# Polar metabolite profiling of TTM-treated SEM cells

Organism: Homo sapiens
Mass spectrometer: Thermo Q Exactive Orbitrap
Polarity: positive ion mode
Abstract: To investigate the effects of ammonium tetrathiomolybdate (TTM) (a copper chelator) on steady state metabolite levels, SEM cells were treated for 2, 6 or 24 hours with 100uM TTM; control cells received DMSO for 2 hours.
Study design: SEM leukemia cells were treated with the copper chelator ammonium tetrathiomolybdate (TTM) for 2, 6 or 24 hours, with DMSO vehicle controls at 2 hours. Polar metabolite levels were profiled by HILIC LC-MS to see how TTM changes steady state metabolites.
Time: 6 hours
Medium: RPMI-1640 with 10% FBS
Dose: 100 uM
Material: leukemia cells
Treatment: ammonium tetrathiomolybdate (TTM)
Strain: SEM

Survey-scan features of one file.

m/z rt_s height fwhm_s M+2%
177.113 143 2.2e5 49 -
133.086 143 1.9e5 54 -
247.167 143 1.2e5 39 -
140.090 143 1.1e5 13 -
240.181 145 3.0e5 47 -
132.102 146 1.4e5 51 -
265.083 146 1.4e5 27 -
117.091 146 1.3e5 10 -
512.417 146 1.2e5 13 -
136.064 148 1.0e5 9 -
211.145 149 1.3e5 31 -
142.087 149 1.1e5 5 -
182.082 150 5.5e5 46 -
138.092 150 5.1e5 61 -
169.134 150 4.4e5 17 -
124.076 150 3.6e5 46 -
301.119 150 2.9e5 19 -
357.089 150 2.7e5 23 -
568.994 150 2.6e5 21 -
208.017 150 2.2e5 15 -
181.027 150 1.7e5 32 -
223.155 150 1.5e5 15 -
140.127 150 1.5e5 57 -
164.067 150 1.3e5 20 -
322.296 150 1.3e5 7 -
237.160 150 1.2e5 27 -
207.160 150 1.2e5 12 -
461.360 151 9.5e5 208 -
182.045 151 4.2e5 16 -
489.092 151 3.8e5 17 -
294.055 151 3.1e5 14 -
148.087 151 3.1e5 10 -
368.426 151 1.9e5 76 -
269.187 151 1.8e5 21 -
112.087 151 1.7e5 17 -
287.140 151 1.6e5 38 -
274.275 151 1.6e5 62 -
163.133 151 1.5e5 16 -
326.254 151 1.4e5 24 -
449.338 151 1.4e5 21 -
169.086 151 1.4e5 20 -
181.171 151 1.3e5 10 -
285.181 151 1.3e5 9 -
400.245 151 1.2e5 6 -
533.353 151 1.2e5 7 -
96.081 151 1.2e5 8 -
437.049 151 1.1e5 8 -
431.038 152 4.2e5 20 -
193.098 152 1.7e5 38 -
171.186 152 1.4e5 43 -
354.286 152 9.6e4 7 -
140.035 153 8.8e5 15 -
212.129 153 1.1e5 13 -
184.134 153 1.1e5 16 -
142.123 153 1.1e5 14 -
110.060 155 5.9e5 19 -
362.370 155 3.6e5 59 -
89.060 155 3.1e5 50 -
130.087 155 2.4e5 51 -
127.051 155 1.7e5 19 -
240.269 155 1.3e5 17 -
209.014 155 1.2e5 17 -
165.049 155 1.1e5 9 -
161.108 155 1.0e5 9 -
366.076 156 6.4e5 20 -
168.124 156 4.5e5 15 -
268.961 156 3.9e5 27 -
183.113 156 3.5e5 37 -
388.395 156 1.9e5 53 -
155.118 156 1.8e5 45 -
365.208 156 1.1e5 7 -
151.087 157 5.7e5 38 -
101.071 157 3.5e5 8 -
518.126 157 1.8e5 23 -
273.124 157 1.6e5 14 -
156.102 157 1.5e5 41 -
236.048 157 1.3e5 19 -
122.024 157 9.8e4 8 -
193.061 158 1.6e5 21 -
126.055 158 1.2e5 16 -
175.051 159 1.1e5 9 -
261.122 159 1.1e5 20 -
177.066 160 5.7e5 19 -
298.098 160 3.9e5 16 -
314.181 160 1.7e5 13 -
152.100 160 1.6e5 15 -
158.101 160 1.5e5 10 -
196.097 160 1.5e5 36 -
199.145 160 1.4e5 13 -
152.107 161 1.8e5 54 -
123.041 161 1.3e5 36 -
263.103 161 1.2e5 32 -
174.113 161 1.2e5 23 -
368.265 161 9.2e4 10 -
96.045 163 7.7e5 13 -
234.078 163 5.7e5 75 -
349.111 163 3.0e5 27 -
332.353 163 2.4e5 12 -
72.081 163 2.4e5 114 -
198.113 163 1.7e5 52 -
137.060 163 1.7e5 39 -
233.093 163 1.4e5 12 -
144.139 163 1.2e5 13 -
235.072 163 1.0e5 14 -
369.352 163 1.0e5 14 -
270.149 164 7.8e5 37 -
182.093 164 4.9e5 40 -
155.074 164 3.3e5 16 -
100.076 164 3.2e5 60 -
208.155 164 2.8e5 15 -
197.129 164 2.3e5 49 -
123.092 164 2.1e5 66 -
185.129 164 2.0e5 35 -
124.064 164 1.9e5 17 -
125.108 164 1.9e5 44 -
241.155 164 1.7e5 56 -
224.029 164 1.5e5 15 -
243.038 164 1.5e5 10 -
229.091 164 1.2e5 10 -
198.096 164 1.1e5 9 -
178.098 165 9.4e5 21 -
157.061 165 7.3e5 13 -
91.055 165 3.9e5 49 -
89.108 165 1.7e5 81 -
190.050 165 1.7e5 59 -
277.201 165 1.4e5 60 -
169.069 165 1.1e5 6 -
117.114 165 1.1e5 16 -
225.124 165 1.0e5 22 -
196.134 165 9.2e4 12 -
196.061 166 4.4e5 47 -
84.064 166 3.6e5 18 -
158.166 166 2.0e5 89 -
133.076 166 1.6e5 22 -
303.135 166 1.5e5 14 -
419.018 166 1.3e5 6 -
365.010 166 1.0e5 10 -
85.076 167 5.5e5 6 -
164.082 167 2.2e5 30 -
157.050 167 1.9e5 29 -
161.071 167 9.5e4 13 -
108.069 168 8.9e5 15 -
180.066 168 4.2e5 39 -
184.098 168 2.8e5 22 -
166.050 168 2.1e5 45 -
163.087 168 1.8e5 31 -
235.108 168 1.7e5 28 -
235.119 168 1.6e5 18 -
273.109 168 1.2e5 9 -
259.056 168 1.1e5 10 -
202.181 170 8.6e5 48 -
324.066 170 8.5e5 17 -
156.079 170 6.8e5 17 -
352.061 170 3.5e5 23 -
170.118 170 3.5e5 40 -
166.087 170 3.3e5 15 -
343.006 170 2.6e5 13 -
90.055 170 2.5e5 14 -
250.052 170 1.6e5 50 -
118.123 170 1.5e5 56 -
86.060 170 1.5e5 43 -
134.082 170 1.4e5 14 -
168.077 170 1.2e5 10 -
775.605 170 1.2e5 8 -
180.085 170 1.2e5 10 -
255.135 170 1.1e5 17 -
163.068 171 2.1e5 14 -
120.048 171 1.9e5 14 -
194.045 171 1.8e5 23 -
304.286 171 1.7e5 29 -
142.123 171 1.5e5 22 -
132.102 171 1.3e5 9 -
112.095 171 1.3e5 28 -
189.067 171 1.1e5 12 -
81.017 172 1.0e6 13 -
159.077 172 7.1e5 15 -
80.025 172 4.7e5 13 -
355.064 172 3.0e5 15 -
281.114 172 2.6e5 60 -
208.061 172 1.9e5 20 -
195.114 172 1.5e5 32 -
233.059 172 1.4e5 13 -
209.093 173 7.5e5 55 -
226.119 173 5.2e5 16 -
253.192 173 2.3e5 28 -
200.056 173 2.0e5 9 -
255.171 173 1.9e5 27 -
203.184 173 1.6e5 9 -
87.092 173 1.5e5 40 -
119.090 173 1.5e5 35 -
80.021 173 1.4e5 14 -
308.280 173 1.4e5 21 -
268.082 173 1.2e5 22 -
79.024 173 1.2e5 7 -
358.114 173 1.2e5 8 -
234.207 173 1.1e5 5 -
187.108 174 9.7e5 25 -
141.103 174 4.4e5 16 -
120.066 174 3.8e5 21 -
144.175 174 2.3e5 94 -
